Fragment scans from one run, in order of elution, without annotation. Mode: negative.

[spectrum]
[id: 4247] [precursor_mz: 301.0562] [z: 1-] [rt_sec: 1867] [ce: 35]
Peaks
(125.012 0.100)
(149.971 0.036)
(151.024 0.034)
(166.948 0.082)
(167.928 1.000)
(168.968 0.500)
(211.043 0.037)
(257.115 0.054)
(283.164 0.815)
(286.217 0.035)

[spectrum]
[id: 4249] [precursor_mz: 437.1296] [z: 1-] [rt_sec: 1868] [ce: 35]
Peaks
(349.187 0.034)
(391.159 1.000)
(392.967 0.052)
(419.319 0.032)

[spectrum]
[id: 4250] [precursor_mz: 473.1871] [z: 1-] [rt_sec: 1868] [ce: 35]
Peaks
(234.169 0.046)
(411.376 0.055)
(427.340 0.878)
(428.263 1.000)
(456.349 0.039)

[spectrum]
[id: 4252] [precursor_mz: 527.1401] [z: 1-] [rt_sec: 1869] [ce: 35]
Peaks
(203.120 0.261)
(275.015 0.036)
(305.218 0.069)
(351.223 0.047)
(365.241 0.567)
(375.378 0.066)
(395.052 0.063)
(397.441 0.034)
(409.053 0.057)
(423.260 0.058)
(451.090 0.040)
(481.309 1.000)
(482.822 0.134)
(483.465 0.083)
(509.407 0.079)

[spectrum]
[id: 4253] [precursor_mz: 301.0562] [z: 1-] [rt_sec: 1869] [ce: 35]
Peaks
(124.974 0.127)
(149.901 0.047)
(150.925 0.036)
(167.008 0.096)
(167.966 1.000)
(169.063 0.497)
(257.159 0.075)
(283.082 0.838)

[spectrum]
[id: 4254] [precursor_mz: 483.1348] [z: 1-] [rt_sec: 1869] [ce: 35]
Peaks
(439.226 1.000)

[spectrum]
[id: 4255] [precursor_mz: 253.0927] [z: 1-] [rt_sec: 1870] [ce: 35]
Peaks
(97.085 0.055)
(152.881 0.033)
(161.075 0.065)
(163.044 0.089)
(165.089 0.061)
(197.056 0.038)
(207.120 1.000)
(209.069 0.134)
(225.026 0.059)
(234.985 0.053)

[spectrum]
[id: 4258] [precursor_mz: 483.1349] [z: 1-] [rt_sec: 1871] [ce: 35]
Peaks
(439.200 1.000)

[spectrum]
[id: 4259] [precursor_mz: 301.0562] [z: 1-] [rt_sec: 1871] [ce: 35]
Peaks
(124.965 0.125)
(149.981 0.045)
(167.097 0.115)
(167.977 1.000)
(168.974 0.493)
(211.105 0.037)
(241.097 0.032)
(257.236 0.067)
(283.087 0.792)

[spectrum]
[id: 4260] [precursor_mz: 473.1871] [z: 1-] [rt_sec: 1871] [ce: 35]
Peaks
(427.235 1.000)

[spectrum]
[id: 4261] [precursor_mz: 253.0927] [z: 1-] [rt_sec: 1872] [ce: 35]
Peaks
(89.033 0.089)
(134.909 0.039)
(179.014 0.051)
(190.821 0.064)
(192.067 0.081)
(194.801 0.038)
(206.195 0.064)
(207.142 1.000)
(209.137 0.094)
(225.108 0.074)
(235.031 0.141)

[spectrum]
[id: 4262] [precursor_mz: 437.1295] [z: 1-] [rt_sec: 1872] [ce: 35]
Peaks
(391.186 1.000)

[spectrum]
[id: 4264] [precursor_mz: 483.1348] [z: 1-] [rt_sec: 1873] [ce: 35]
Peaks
(439.234 1.000)

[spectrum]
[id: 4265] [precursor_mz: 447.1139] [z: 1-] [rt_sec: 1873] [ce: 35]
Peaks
(135.029 0.069)
(150.937 0.176)
(151.916 0.574)
(152.967 0.210)
(161.022 0.209)
(163.088 0.479)
(177.069 0.310)
(179.040 0.338)
(187.140 0.066)
(192.962 0.065)
(207.121 0.244)
(219.013 0.093)
(237.247 0.075)
(271.106 0.709)
(297.174 0.242)
(315.116 1.000)
(403.246 0.278)
(429.262 0.156)

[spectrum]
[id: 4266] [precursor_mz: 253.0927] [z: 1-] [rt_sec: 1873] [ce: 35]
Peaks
(161.961 0.035)
(165.159 0.051)
(166.071 0.036)
(207.077 1.000)
(234.982 0.035)

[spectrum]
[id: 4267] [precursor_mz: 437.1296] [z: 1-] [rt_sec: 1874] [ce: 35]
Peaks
(391.186 1.000)

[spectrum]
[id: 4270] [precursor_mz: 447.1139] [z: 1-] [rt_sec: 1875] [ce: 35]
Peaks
(133.957 0.042)
(150.995 0.220)
(152.024 0.508)
(152.969 0.106)
(161.021 0.172)
(163.033 0.412)
(177.001 0.253)
(179.057 0.306)
(192.980 0.076)
(207.087 0.229)
(219.054 0.098)
(225.106 0.052)
(237.012 0.054)
(271.172 0.491)
(297.147 0.132)
(315.206 1.000)
(403.258 0.253)
(429.265 0.200)

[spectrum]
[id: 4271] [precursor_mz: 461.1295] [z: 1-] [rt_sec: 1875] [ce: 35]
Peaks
(193.004 0.141)
(337.184 0.665)
(355.097 1.000)

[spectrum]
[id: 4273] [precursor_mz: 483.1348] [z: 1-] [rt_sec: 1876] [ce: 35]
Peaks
(439.249 0.684)
(440.259 1.000)

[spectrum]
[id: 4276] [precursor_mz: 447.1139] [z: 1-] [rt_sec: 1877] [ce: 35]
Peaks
(151.030 0.210)
(152.059 0.530)
(153.050 0.078)
(161.044 0.197)
(162.991 0.441)
(177.025 0.187)
(178.996 0.287)
(193.071 0.097)
(205.213 0.054)
(206.998 0.323)
(219.083 0.119)
(225.190 0.072)
(253.129 0.048)
(271.171 0.527)
(297.194 0.207)
(315.195 1.000)
(403.193 0.250)
(429.305 0.152)

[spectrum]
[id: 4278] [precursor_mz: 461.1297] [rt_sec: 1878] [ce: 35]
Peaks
(192.994 0.149)
(337.190 0.592)
(355.120 1.000)

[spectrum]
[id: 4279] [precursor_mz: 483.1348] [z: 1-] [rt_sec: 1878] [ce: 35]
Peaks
(439.248 0.633)
(440.214 1.000)
(465.362 0.033)

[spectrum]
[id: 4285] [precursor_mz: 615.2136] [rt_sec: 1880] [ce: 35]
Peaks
(306.203 0.111)
(396.327 0.083)
(398.291 0.310)
(399.061 0.243)
(407.307 0.283)
(438.539 0.139)
(439.401 0.233)
(483.392 0.154)
(529.404 0.207)
(553.383 0.201)
(555.060 0.128)
(571.312 1.000)
(580.318 0.172)
(581.318 0.175)
(592.144 0.084)
(595.397 0.106)
(596.293 0.392)
(597.442 0.299)

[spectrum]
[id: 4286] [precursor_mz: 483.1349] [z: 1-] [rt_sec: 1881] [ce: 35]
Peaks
(275.178 0.065)
(307.279 0.087)
(339.055 0.045)
(439.241 0.727)
(440.261 1.000)
(465.456 0.031)

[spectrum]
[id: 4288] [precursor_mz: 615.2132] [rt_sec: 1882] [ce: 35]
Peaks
(337.888 0.217)
(380.463 0.145)
(407.230 1.000)
(439.229 0.802)
(486.547 0.653)
(495.158 0.204)
(498.303 0.193)
(500.553 0.254)
(555.295 0.599)
(564.718 0.303)
(567.062 0.178)
(569.310 0.331)
(570.307 0.340)
(571.355 0.168)
(573.531 0.240)
(578.858 0.186)
(596.471 0.863)
(597.862 0.327)

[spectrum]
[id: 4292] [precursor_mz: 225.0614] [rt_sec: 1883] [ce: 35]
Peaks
(153.082 0.067)
(179.040 1.000)
(181.173 0.071)
(204.997 0.032)
(207.040 0.133)

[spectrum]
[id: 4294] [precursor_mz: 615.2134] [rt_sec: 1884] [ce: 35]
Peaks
(236.090 0.101)
(267.163 0.105)
(307.341 0.081)
(389.028 0.095)
(439.462 1.000)
(450.370 0.137)
(453.219 0.102)
(498.390 0.141)
(499.293 0.133)
(525.569 0.197)
(526.989 0.107)
(529.377 0.227)
(531.268 0.131)
(553.510 0.167)
(570.398 0.165)
(571.572 0.385)
(579.623 0.113)
(597.534 0.434)

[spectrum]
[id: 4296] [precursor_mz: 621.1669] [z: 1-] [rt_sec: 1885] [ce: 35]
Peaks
(573.380 0.067)
(577.282 1.000)

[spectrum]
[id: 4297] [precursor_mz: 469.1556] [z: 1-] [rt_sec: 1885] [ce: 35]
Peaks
(160.958 0.083)
(174.965 0.142)
(196.997 0.086)
(291.196 0.091)
(293.113 0.162)
(319.248 0.071)
(325.301 0.052)
(337.190 0.359)
(339.236 0.079)
(349.183 0.049)
(365.263 0.084)
(383.199 0.244)
(408.966 0.155)
(410.070 0.079)
(423.291 0.780)
(425.287 1.000)
(433.388 0.046)
(451.264 0.304)

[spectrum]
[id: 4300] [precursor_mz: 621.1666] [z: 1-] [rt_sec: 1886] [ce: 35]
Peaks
(573.371 0.118)
(577.322 1.000)

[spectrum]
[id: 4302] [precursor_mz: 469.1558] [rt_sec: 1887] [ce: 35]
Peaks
(157.140 0.051)
(175.003 0.075)
(293.155 0.138)
(335.075 0.073)
(337.286 0.731)
(349.214 0.057)
(365.335 0.081)
(381.375 0.096)
(383.148 0.112)
(422.515 0.076)
(423.301 0.445)
(424.132 0.067)
(425.282 1.000)
(431.258 0.051)
(438.531 0.056)
(450.762 0.288)
(451.437 0.153)
(459.726 0.046)

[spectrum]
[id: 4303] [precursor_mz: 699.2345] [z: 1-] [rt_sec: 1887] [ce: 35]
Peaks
(249.007 0.078)
(262.910 0.069)
(304.038 0.067)
(391.296 1.000)
(412.162 0.070)
(431.215 0.067)
(527.067 0.065)
(533.136 0.057)
(565.284 0.055)
(597.539 0.059)
(611.355 0.072)
(627.465 0.056)
(637.467 0.197)
(646.052 0.075)
(655.209 0.452)
(667.627 0.058)
(677.848 0.062)
(681.333 0.303)

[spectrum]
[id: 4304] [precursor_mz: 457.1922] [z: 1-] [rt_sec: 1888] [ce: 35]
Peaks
(341.228 0.032)
(342.331 0.196)
(373.251 0.063)
(411.223 1.000)
(439.238 0.064)

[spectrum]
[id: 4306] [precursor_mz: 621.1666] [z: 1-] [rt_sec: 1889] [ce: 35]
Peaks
(573.354 0.106)
(577.249 1.000)
(603.234 0.034)

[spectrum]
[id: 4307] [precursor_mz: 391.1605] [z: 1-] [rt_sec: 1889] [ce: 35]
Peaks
(124.995 0.030)
(161.014 0.204)
(179.092 0.065)
(233.167 0.112)
(235.033 0.042)
(259.149 0.735)
(293.039 0.140)
(306.111 0.197)
(307.188 0.077)
(344.179 0.044)
(345.161 1.000)

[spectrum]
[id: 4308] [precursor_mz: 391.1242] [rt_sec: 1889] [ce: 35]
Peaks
(125.046 0.046)
(160.951 0.245)
(179.054 0.066)
(233.098 0.107)
(235.106 0.037)
(259.082 0.756)
(293.100 0.114)
(306.166 0.224)
(307.206 0.092)
(345.176 1.000)

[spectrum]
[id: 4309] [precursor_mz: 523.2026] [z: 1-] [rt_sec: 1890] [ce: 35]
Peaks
(167.041 0.050)
(174.800 0.107)
(189.012 0.067)
(245.143 0.095)
(330.246 0.078)
(331.246 0.104)
(359.338 0.092)
(361.205 0.496)
(391.272 0.130)
(408.235 0.046)
(437.301 0.185)
(443.543 0.042)
(450.989 0.056)
(459.316 0.058)
(463.192 0.104)
(477.289 1.000)
(479.092 0.181)
(505.230 0.670)

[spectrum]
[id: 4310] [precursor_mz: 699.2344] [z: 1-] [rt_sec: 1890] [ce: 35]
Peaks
(239.051 0.125)
(355.245 0.138)
(377.173 0.133)
(390.020 0.119)
(391.390 1.000)
(433.056 0.247)
(520.409 0.202)
(523.430 0.370)
(536.373 0.119)
(541.295 0.116)
(597.246 0.215)
(601.272 0.320)
(623.323 0.147)
(627.687 0.137)
(654.393 0.161)
(655.317 0.225)
(657.594 0.323)
(681.298 0.359)

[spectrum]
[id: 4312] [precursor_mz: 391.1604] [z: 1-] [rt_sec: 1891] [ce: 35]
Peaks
(125.031 0.043)
(160.940 0.271)
(179.030 0.100)
(191.048 0.043)
(233.173 0.109)
(235.138 0.035)
(259.054 0.721)
(293.141 0.103)
(306.089 0.319)
(307.227 0.088)
(345.201 1.000)

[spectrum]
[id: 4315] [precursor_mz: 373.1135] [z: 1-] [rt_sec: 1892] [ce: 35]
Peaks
(178.004 0.146)
(193.044 1.000)
(211.071 0.075)

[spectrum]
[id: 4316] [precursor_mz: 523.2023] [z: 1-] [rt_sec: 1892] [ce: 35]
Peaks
(157.174 0.033)
(343.171 0.058)
(361.234 0.287)
(391.147 0.038)
(403.298 0.053)
(431.267 0.045)
(443.127 0.030)
(477.281 1.000)
(479.108 0.053)
(493.187 0.031)
(505.336 0.249)

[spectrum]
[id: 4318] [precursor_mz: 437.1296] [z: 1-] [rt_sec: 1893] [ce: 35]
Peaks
(391.188 1.000)

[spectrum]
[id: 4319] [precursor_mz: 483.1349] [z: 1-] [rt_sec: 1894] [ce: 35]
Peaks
(439.241 1.000)

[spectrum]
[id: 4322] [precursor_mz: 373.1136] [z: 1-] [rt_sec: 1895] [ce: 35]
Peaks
(178.045 0.101)
(192.992 1.000)
(211.109 0.074)

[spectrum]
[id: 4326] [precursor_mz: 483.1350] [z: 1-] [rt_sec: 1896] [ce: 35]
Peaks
(275.080 0.055)
(439.290 1.000)

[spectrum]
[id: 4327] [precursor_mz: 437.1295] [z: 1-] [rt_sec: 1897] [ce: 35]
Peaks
(391.179 1.000)

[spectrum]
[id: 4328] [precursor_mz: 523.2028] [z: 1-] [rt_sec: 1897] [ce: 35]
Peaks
(304.187 0.039)
(305.264 0.038)
(361.267 0.125)
(362.088 0.047)
(381.329 0.038)
(437.131 0.034)
(443.469 0.077)
(459.371 0.036)
(463.485 0.051)
(477.294 1.000)
(505.373 0.340)

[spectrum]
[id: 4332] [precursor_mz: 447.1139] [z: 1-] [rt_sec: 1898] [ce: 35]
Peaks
(150.889 0.135)
(152.000 0.370)
(152.963 0.081)
(161.049 0.207)
(162.986 0.477)
(176.967 0.279)
(179.047 0.223)
(193.055 0.064)
(207.100 0.230)
(219.083 0.098)
(225.163 0.063)
(271.207 0.580)
(297.143 0.120)
(315.090 0.978)
(401.170 1.000)
(402.288 0.307)
(403.300 0.284)
(429.238 0.262)

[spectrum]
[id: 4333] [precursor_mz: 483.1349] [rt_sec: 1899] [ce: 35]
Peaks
(275.047 0.089)
(437.217 0.056)
(439.271 1.000)
(465.223 0.031)

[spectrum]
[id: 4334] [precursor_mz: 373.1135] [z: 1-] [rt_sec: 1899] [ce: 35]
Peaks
(178.058 0.117)
(193.011 1.000)
(211.106 0.069)

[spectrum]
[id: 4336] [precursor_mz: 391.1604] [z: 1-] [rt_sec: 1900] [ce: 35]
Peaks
(179.014 0.034)
(347.119 1.000)

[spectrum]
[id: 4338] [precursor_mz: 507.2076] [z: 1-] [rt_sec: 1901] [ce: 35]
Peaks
(461.242 1.000)

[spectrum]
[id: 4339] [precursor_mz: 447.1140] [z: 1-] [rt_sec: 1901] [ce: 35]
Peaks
(151.099 0.171)
(151.913 0.313)
(153.068 0.084)
(161.016 0.158)
(163.041 0.306)
(177.073 0.167)
(179.028 0.147)
(207.063 0.260)
(219.083 0.098)
(225.023 0.035)
(237.210 0.059)
(271.173 0.468)
(297.145 0.159)
(315.208 0.780)
(401.194 1.000)
(402.187 0.312)
(403.224 0.236)
(429.270 0.122)

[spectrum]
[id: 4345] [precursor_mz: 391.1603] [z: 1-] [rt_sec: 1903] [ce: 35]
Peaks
(161.084 0.111)
(272.232 0.033)
(307.966 0.126)
(346.162 1.000)

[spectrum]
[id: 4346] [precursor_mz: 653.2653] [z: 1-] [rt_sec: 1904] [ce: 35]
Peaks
(313.328 0.311)
(408.992 0.336)
(447.078 0.406)
(461.191 1.000)
(473.213 0.215)
(480.071 0.227)
(491.179 0.163)
(499.582 0.372)
(505.215 0.292)
(511.221 0.195)
(517.459 0.967)
(537.497 0.327)
(567.213 0.146)
(593.234 0.525)
(607.314 0.251)
(608.842 0.533)
(618.729 0.203)
(635.282 0.604)

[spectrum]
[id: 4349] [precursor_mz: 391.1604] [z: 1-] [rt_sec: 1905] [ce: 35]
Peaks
(160.956 0.154)
(162.041 0.069)
(179.052 0.031)
(308.139 0.091)
(345.331 0.212)
(346.248 1.000)
(374.117 0.031)

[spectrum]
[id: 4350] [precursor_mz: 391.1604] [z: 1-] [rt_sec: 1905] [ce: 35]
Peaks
(179.057 0.050)
(346.121 0.128)
(347.200 1.000)

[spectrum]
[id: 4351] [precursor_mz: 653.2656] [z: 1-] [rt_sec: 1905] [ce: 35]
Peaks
(300.939 0.284)
(306.253 0.213)
(343.184 0.302)
(345.281 0.148)
(389.334 0.150)
(411.028 0.198)
(447.169 0.309)
(461.298 0.472)
(480.498 0.153)
(489.459 0.300)
(501.582 0.214)
(517.232 0.257)
(521.135 0.558)
(592.171 0.186)
(605.767 0.291)
(607.192 0.357)
(608.943 0.264)
(635.257 1.000)

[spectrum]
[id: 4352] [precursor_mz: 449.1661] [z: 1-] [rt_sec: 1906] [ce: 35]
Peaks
(173.143 0.072)
(180.846 0.083)
(221.055 0.278)
(264.911 0.075)
(269.062 0.222)
(286.992 0.155)
(329.106 0.402)
(351.179 0.277)
(359.245 0.199)
(361.220 0.129)
(363.066 0.135)
(367.738 0.084)
(376.908 0.072)
(385.333 0.282)
(402.181 0.419)
(403.182 1.000)
(405.206 0.871)
(431.275 0.327)

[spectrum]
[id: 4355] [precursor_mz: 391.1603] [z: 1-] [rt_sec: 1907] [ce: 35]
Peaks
(160.992 0.093)
(161.975 0.032)
(308.214 0.062)
(346.032 1.000)
(348.094 0.031)

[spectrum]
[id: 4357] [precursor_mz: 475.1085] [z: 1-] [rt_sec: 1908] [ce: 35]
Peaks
(234.194 0.037)
(272.185 0.035)
(302.302 0.043)
(352.188 0.030)
(369.313 0.296)
(406.220 0.036)
(429.167 0.118)
(431.242 1.000)
(433.192 0.035)
(456.708 0.080)
(457.364 0.138)

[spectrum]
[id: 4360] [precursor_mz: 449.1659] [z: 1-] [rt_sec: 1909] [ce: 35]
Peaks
(179.041 0.048)
(205.077 0.093)
(218.996 0.066)
(240.865 0.047)
(269.087 0.137)
(286.955 0.036)
(326.174 0.043)
(329.173 0.384)
(341.407 0.038)
(351.304 0.049)
(359.298 0.159)
(360.966 0.116)
(362.984 0.085)
(385.253 0.167)
(402.222 0.297)
(403.230 1.000)
(405.117 0.982)
(431.095 0.242)

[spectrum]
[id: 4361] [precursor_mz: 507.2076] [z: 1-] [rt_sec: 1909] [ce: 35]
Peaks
(461.283 1.000)

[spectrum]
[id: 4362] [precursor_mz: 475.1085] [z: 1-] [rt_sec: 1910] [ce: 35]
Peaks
(254.201 0.031)
(302.195 0.060)
(336.223 0.032)
(345.207 0.073)
(362.370 0.032)
(369.192 0.496)
(376.845 0.041)
(389.111 0.064)
(406.358 0.270)
(415.213 0.041)
(429.212 0.034)
(430.218 0.077)
(431.293 1.000)
(433.461 0.155)
(456.145 0.114)
(457.404 0.227)

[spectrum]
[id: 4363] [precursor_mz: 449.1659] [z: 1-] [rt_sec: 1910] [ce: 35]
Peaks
(335.183 0.119)
(345.099 0.177)
(405.085 1.000)
(433.313 0.100)

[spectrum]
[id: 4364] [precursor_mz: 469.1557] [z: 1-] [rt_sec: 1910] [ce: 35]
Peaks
(156.919 0.086)
(159.038 0.087)
(161.071 0.123)
(175.125 0.074)
(271.278 0.053)
(275.273 0.035)
(293.219 0.376)
(297.191 0.035)
(306.267 0.051)
(333.192 0.051)
(337.231 1.000)
(351.381 0.098)
(381.238 0.045)
(409.207 0.355)
(423.251 0.261)
(425.118 0.338)
(433.262 0.069)
(451.288 0.436)

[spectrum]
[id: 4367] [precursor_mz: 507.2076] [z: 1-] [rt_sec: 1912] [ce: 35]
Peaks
(461.352 1.000)

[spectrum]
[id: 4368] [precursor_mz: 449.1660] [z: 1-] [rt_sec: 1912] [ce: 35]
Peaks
(335.329 0.149)
(345.178 0.142)
(405.062 1.000)
(433.213 0.115)

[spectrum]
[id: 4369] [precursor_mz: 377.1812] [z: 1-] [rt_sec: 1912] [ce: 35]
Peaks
(141.070 0.074)
(153.174 0.121)
(197.077 0.215)
(213.048 0.032)
(215.100 1.000)
(257.960 0.030)
(281.770 0.032)
(331.223 0.282)
(333.291 0.049)
(359.143 0.250)

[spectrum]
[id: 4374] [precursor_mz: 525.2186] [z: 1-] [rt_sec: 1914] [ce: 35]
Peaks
(175.052 0.062)
(191.243 0.062)
(221.021 0.074)
(273.285 0.069)
(337.264 0.137)
(348.918 0.173)
(353.674 0.068)
(361.136 0.068)
(363.099 0.158)
(378.151 0.079)
(405.198 0.059)
(431.307 0.060)
(435.105 0.060)
(464.290 0.118)
(465.292 0.221)
(471.254 0.109)
(479.238 0.989)
(507.370 1.000)

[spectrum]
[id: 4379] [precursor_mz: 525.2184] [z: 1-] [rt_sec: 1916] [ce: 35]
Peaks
(156.932 0.044)
(173.161 0.051)
(179.151 0.058)
(275.202 0.104)
(295.981 0.045)
(321.111 0.039)
(335.186 0.101)
(349.352 0.169)
(353.336 0.041)
(363.342 0.114)
(437.276 0.064)
(445.461 0.049)
(463.424 0.039)
(465.407 0.364)
(479.332 1.000)
(481.482 0.130)
(489.315 0.119)
(507.268 0.518)

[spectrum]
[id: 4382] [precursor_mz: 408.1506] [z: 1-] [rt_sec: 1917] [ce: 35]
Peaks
(169.984 0.092)
(180.162 0.102)
(223.120 0.290)
(227.171 0.168)
(235.292 0.149)
(243.256 0.200)
(251.149 0.118)
(279.050 0.140)
(298.286 0.069)
(321.295 0.106)
(329.018 0.100)
(347.242 0.365)
(355.824 0.544)
(361.342 0.131)
(364.296 0.158)
(365.352 0.080)
(389.131 0.833)
(390.251 1.000)

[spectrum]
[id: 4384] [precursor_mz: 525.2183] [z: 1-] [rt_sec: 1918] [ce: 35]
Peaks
(157.049 0.038)
(175.099 0.071)
(187.223 0.031)
(291.164 0.040)
(303.123 0.035)
(307.027 0.035)
(335.173 0.146)
(345.110 0.058)
(349.109 0.211)
(407.228 0.040)
(419.271 0.067)
(431.117 0.032)
(445.304 0.059)
(465.387 0.106)
(479.305 1.000)
(505.153 0.031)
(507.351 0.496)
(508.463 0.032)

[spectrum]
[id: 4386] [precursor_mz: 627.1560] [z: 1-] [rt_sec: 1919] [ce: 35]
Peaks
(239.185 0.030)
(276.991 0.052)
(307.202 0.054)
(329.202 0.035)
(387.178 0.857)
(397.182 0.041)
(417.198 0.354)
(429.267 0.034)
(447.290 0.100)
(449.428 0.062)
(471.006 0.034)
(489.252 0.215)
(507.138 1.000)
(519.223 0.112)
(537.218 0.076)
(582.554 0.073)
(583.392 0.090)
(609.280 0.142)

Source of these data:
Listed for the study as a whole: Petroselinum crispum, blank sample
MS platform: LTQ-FT (Thermo Fisher Scientific)
Sample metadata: tissue: shoot; treatment: cultivation shelf grown; organism: Petroselinum crispum
Project: LC-MS analysis of parsley
